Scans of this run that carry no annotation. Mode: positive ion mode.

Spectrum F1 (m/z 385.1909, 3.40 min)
productMz = { 385.1910, 383.2102, 383.1738, 369.1943, 367.1819, 355.1407, 341.2021, 325.2003, 311.1521, 261.0969, 159.0571, 119.0567, 109.0358, 105.0414 };
rel = { 100, 4, 7, 10, 7, 6, 5, 4, 8, 6, 4, 9, 4, 4 };

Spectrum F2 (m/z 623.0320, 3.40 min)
productMz = { 623.0313, 558.0156, 541.0063, 540.0046, 477.9859, 475.9882, 455.9821, 415.9660, 413.9702, 393.9638, 351.9516, 331.9429, 291.1442, 262.2386 };
rel = { 100, 25, 10, 83, 26, 17, 15, 9, 9, 15, 7, 8, 6, 8 };

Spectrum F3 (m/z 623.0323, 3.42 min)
productMz = { 623.0320, 558.0159, 541.0081, 540.0040, 477.9851, 475.9900, 455.9818, 415.9672, 413.9713, 393.9637, 351.9516, 331.9439, 263.2421, 262.2386 };
rel = { 100, 26, 10, 79, 31, 16, 14, 10, 9, 16, 7, 8, 5, 27 };

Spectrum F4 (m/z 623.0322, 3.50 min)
productMz = { 623.0314, 558.0150, 541.0080, 540.0040, 477.9853, 475.9897, 455.9839, 415.9645, 413.9697, 393.9640, 351.9508, 333.9402, 331.9443, 289.9325 };
rel = { 100, 25, 9, 81, 30, 16, 14, 9, 13, 16, 7, 4, 9, 4 };

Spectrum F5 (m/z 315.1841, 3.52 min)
productMz = { 211.1285, 177.0688, 171.0939, 169.0781, 163.0515, 159.0924, 157.0768, 145.0752, 143.0593, 133.0747, 131.0585, 119.0560, 107.0552, 105.0390 };
rel = { 56, 69, 88, 53, 100, 58, 67, 88, 49, 79, 65, 63, 54, 78 };

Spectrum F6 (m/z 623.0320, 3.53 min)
productMz = { 623.0312, 558.0144, 541.0070, 540.0035, 477.9854, 475.9882, 455.9842, 415.9657, 413.9696, 393.9652, 351.9507, 331.9434, 291.1447, 289.9311 };
rel = { 100, 24, 9, 81, 28, 17, 14, 11, 7, 13, 5, 8, 4, 5 };

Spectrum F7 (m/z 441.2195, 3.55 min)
productMz = { 441.2195, 399.2054, 385.1893, 383.2006, 382.1987, 381.1950, 321.1715, 253.1800, 197.1128, 171.0942, 159.0914, 157.0770, 145.0755, 107.0547 };
rel = { 15, 5, 3, 4, 26, 100, 12, 4, 5, 4, 5, 4, 7, 3 };

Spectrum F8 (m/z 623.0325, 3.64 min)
productMz = { 623.0327, 558.0154, 541.0036, 540.0039, 477.9851, 475.9879, 457.9801, 455.9822, 415.9663, 413.9692, 393.9623, 353.9462, 351.9489, 331.9431 };
rel = { 100, 25, 8, 82, 28, 15, 5, 16, 12, 12, 16, 5, 6, 8 };

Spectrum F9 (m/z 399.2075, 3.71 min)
productMz = { 399.2072, 397.1917, 383.2047, 381.1968, 379.1797, 341.1972, 340.1876, 339.1829, 338.1710, 337.1666, 319.1560, 157.0766, 145.0755, 133.0745 };
rel = { 100, 14, 1, 1, 2, 6, 5, 31, 2, 5, 2, 1, 1, 1 };

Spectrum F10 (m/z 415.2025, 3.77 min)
productMz = { 415.2042, 413.1880, 357.1907, 356.1813, 355.1794, 354.1655, 353.1630, 337.1663, 311.1832, 159.0931, 157.0785, 145.0749, 119.0576, 107.0559 };
rel = { 57, 35, 10, 22, 100, 9, 47, 8, 9, 9, 6, 9, 6, 6 };

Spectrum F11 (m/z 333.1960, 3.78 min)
productMz = { 183.0947, 171.0943, 159.0928, 157.0772, 149.0718, 145.0760, 143.0601, 133.0740, 131.0581, 121.0735, 119.0567, 107.0555, 105.0390, 93.0372 };
rel = { 61, 74, 81, 94, 72, 96, 66, 100, 91, 66, 100, 69, 65, 71 };

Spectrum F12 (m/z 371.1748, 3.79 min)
productMz = { 371.1752, 369.1946, 339.1466, 326.1345, 325.1307, 311.1513, 209.1137, 203.1225, 197.1127, 188.0233, 183.0957, 157.0779, 145.0755, 119.0569 };
rel = { 10, 12, 22, 16, 100, 7, 4, 4, 6, 10, 4, 5, 4, 6 };

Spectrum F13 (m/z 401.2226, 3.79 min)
productMz = { 401.2222, 399.2073, 385.1928, 383.2119, 381.1949, 343.2124, 342.2021, 341.1984, 340.1888, 339.1842, 327.1798, 157.0753, 147.0922, 145.0764 };
rel = { 100, 55, 3, 3, 4, 4, 3, 22, 3, 13, 2, 2, 2, 2 };

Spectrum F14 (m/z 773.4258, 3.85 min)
productMz = { 401.2201, 400.2104, 399.2073, 398.1951, 397.1915, 381.1956, 379.1804, 339.1834, 337.1684, 319.1566 };
rel = { 10, 23, 100, 11, 45, 5, 5, 3, 3, 2 };

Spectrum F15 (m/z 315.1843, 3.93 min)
productMz = { 185.1112, 171.0947, 169.0769, 159.0926, 157.0769, 147.0909, 145.0757, 143.0595, 133.0743, 131.0580, 119.0566, 107.0545, 105.0394, 93.0371 };
rel = { 59, 78, 53, 75, 89, 57, 89, 78, 74, 73, 99, 51, 100, 49 };

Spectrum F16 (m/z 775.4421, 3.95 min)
productMz = { 402.2252, 401.2206, 400.2108, 399.2073, 398.1936, 397.1917, 381.1953, 339.1825, 321.1717 };
rel = { 3, 15, 26, 100, 4, 13, 5, 3, 2 };

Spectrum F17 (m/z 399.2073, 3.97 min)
productMz = { 399.2073, 397.1890, 382.1991, 381.1947, 341.1983, 340.1875, 339.1833, 322.1750, 321.1712, 197.1129, 171.0942, 169.0775, 131.0574, 105.0396 };
rel = { 100, 8, 9, 50, 12, 9, 41, 9, 52, 7, 6, 6, 6, 6 };

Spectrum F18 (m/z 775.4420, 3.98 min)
productMz = { 403.2377, 402.2262, 401.2205, 400.2101, 399.2071, 397.1910, 382.1993, 381.1955, 339.1831, 321.1715 };
rel = { 5, 2, 12, 27, 100, 6, 4, 14, 4, 7 };

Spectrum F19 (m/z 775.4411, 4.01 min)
productMz = { 413.1856, 411.1714, 403.2389, 402.2259, 401.2226, 400.2101, 399.2075, 398.1941, 397.1914, 389.2230, 386.1946, 385.1917, 381.1970, 337.1668 };
rel = { 9, 19, 18, 7, 32, 25, 100, 13, 35, 32, 9, 33, 10, 8 };

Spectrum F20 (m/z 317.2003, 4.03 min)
productMz = { 183.0956, 173.1103, 171.0941, 169.0779, 159.0933, 157.0773, 145.0753, 143.0601, 133.0746, 131.0592, 119.0577, 107.0548, 105.0388, 93.0374 };
rel = { 63, 64, 89, 63, 87, 88, 92, 78, 100, 84, 96, 90, 99, 80 };

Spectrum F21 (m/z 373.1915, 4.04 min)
productMz = { 373.1905, 371.2095, 355.1759, 313.1681, 253.1805, 203.0490, 157.0777, 151.0516, 149.0717, 147.0925, 145.0762, 131.0594, 107.0548, 105.0390 };
rel = { 100, 42, 14, 30, 10, 17, 13, 13, 17, 10, 21, 11, 13, 11 };

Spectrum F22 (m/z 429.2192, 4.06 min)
productMz = { 429.2195, 427.2036, 411.2041, 399.2086, 381.1918, 371.2117, 370.1971, 369.1954, 367.1776, 339.1828, 321.1714, 195.0992, 157.0777, 145.0752 };
rel = { 100, 2, 2, 2, 3, 3, 7, 24, 2, 5, 2, 1, 1, 1 };

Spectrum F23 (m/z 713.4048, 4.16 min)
productMz = { 401.2224, 400.2100, 399.2069, 398.1950, 397.1920, 343.2146, 341.1980, 340.1870, 339.1835 };
rel = { 6, 5, 24, 11, 44, 4, 6, 21, 100 };

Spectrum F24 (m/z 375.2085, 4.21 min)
productMz = { 297.1727, 213.1087, 195.0963, 185.1113, 171.0947, 161.0727, 159.0927, 157.0776, 145.0756, 143.0599, 133.0745, 131.0582, 121.0721, 107.0556 };
rel = { 100, 83, 68, 85, 59, 63, 74, 73, 78, 60, 61, 60, 67, 58 };

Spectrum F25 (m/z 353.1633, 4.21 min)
productMz = { 353.1632, 235.1156, 195.0925, 175.0896, 161.0708, 159.0954, 157.0761, 147.0908, 145.0758, 137.0694, 133.0746, 131.0584, 119.0579, 105.0402 };
rel = { 100, 2, 2, 2, 2, 2, 3, 3, 2, 2, 2, 2, 3, 2 };

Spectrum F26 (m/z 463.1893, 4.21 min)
productMz = { 463.1890, 460.2350, 302.1604, 275.1471, 274.1377, 273.1318, 252.1531, 251.1483, 231.0814, 213.0181, 195.0815, 191.1232, 177.1048, 135.0540 };
rel = { 100, 3, 2, 4, 5, 22, 9, 54, 5, 24, 10, 11, 6, 8 };

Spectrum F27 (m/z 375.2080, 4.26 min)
productMz = { 297.1712, 195.0963, 185.1109, 183.0956, 171.0938, 169.0785, 161.0728, 159.0934, 157.0770, 145.0757, 133.0741, 131.0581, 119.0575, 105.0390 };
rel = { 87, 73, 69, 80, 83, 73, 70, 95, 95, 100, 74, 85, 74, 75 };

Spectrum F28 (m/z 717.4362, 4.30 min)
productMz = { 402.2260, 401.2230, 399.2063, 371.2104, 343.2145, 341.1922, 340.1867, 339.1833 };
rel = { 8, 39, 4, 3, 4, 5, 25, 100 };

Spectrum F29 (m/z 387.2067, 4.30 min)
productMz = { 387.2069, 385.1910, 371.1807, 355.1782, 285.1730, 209.1127, 197.1127, 177.0679, 159.0946, 157.0785, 147.0932, 145.0753, 119.0575, 105.0380 };
rel = { 100, 15, 2, 5, 2, 2, 2, 2, 3, 2, 2, 2, 3, 2 };

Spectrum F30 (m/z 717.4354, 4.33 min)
productMz = { 402.2253, 401.2236, 400.2125, 399.2065, 389.1859, 387.2068, 371.2103, 369.1953, 355.1788, 353.1634, 343.2150, 341.1971, 340.1865, 339.1827 };
rel = { 21, 100, 11, 40, 34, 25, 22, 16, 32, 29, 16, 17, 16, 61 };

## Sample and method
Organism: Sarcophyton glaucum
Acquired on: maXis
Latitude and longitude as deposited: 7.27 N, 134.53 E
Genotype: clade F
Material: soft coral tissue, dried
Extract: dichloromethane-methanol (1:1)
Method: C18 reverse phase, ESI positive, maXis
Data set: Sarcophyton coral samples from Palau
Tags: coral
